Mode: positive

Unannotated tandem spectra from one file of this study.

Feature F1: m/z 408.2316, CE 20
309.163 <100%>
408.231 <38%>

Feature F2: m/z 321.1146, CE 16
210.090 <1%>
321.115 <100%>

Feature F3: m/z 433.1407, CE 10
333.089 <15%>
405.146 <6%>
433.141 <100%>

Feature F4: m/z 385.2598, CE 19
285.207 <13%>
311.187 <21%>
385.260 <100%>

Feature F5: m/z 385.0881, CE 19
365.082 <1%>
368.062 <1%>
385.088 <100%>

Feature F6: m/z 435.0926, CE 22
339.024 <17%>
367.055 <100%>
435.092 <11%>

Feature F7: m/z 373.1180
355.109 <1%>
373.118 <100%>

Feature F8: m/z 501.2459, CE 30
381.204 <100%>
441.226 <93%>

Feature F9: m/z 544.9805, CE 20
98.985 <4%>
544.987 <100%>

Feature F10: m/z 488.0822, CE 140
101.021 <40%>
127.035 <100%>

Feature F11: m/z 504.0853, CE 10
182.056 <1%>
504.088 <100%>

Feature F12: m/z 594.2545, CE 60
100.075 <61%>
128.070 <100%>

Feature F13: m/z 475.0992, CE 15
270.136 <100%>
324.036 <45%>
475.097 <9%>

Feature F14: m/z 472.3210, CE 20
436.298 <2%>
454.309 <8%>
472.321 <100%>

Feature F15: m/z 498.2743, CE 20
55.362 <1%>
55.365 <3%>
368.127 <15%>
425.187 <1%>
498.275 <100%>

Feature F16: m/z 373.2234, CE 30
93.070 <20%>
110.096 <100%>

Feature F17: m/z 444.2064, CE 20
165.055 <82%>
263.133 <4%>
444.207 <100%>

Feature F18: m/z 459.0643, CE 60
65.038 <4%>
91.054 <100%>

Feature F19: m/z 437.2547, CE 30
284.139 <22%>
312.134 <100%>

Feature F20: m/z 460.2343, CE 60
281.103 <26%>
297.134 <100%>

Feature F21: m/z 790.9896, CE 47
98.984 <100%>
444.986 <30%>

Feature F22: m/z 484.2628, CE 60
100.075 <100%>
173.543 <9%>
248.110 <11%>

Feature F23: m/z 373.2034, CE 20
195.149 <100%>
373.204 <16%>

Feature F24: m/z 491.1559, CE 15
112.111 <1%>
406.067 <6%>
491.156 <100%>

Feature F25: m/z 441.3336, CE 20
49.038 <2%>
441.334 <100%>

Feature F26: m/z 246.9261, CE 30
139.912 <37%>
182.918 <100%>

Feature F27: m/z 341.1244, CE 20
341.027 <1%>
341.124 <100%>
341.222 <1%>

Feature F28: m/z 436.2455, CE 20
308.151 <100%>
436.246 <20%>
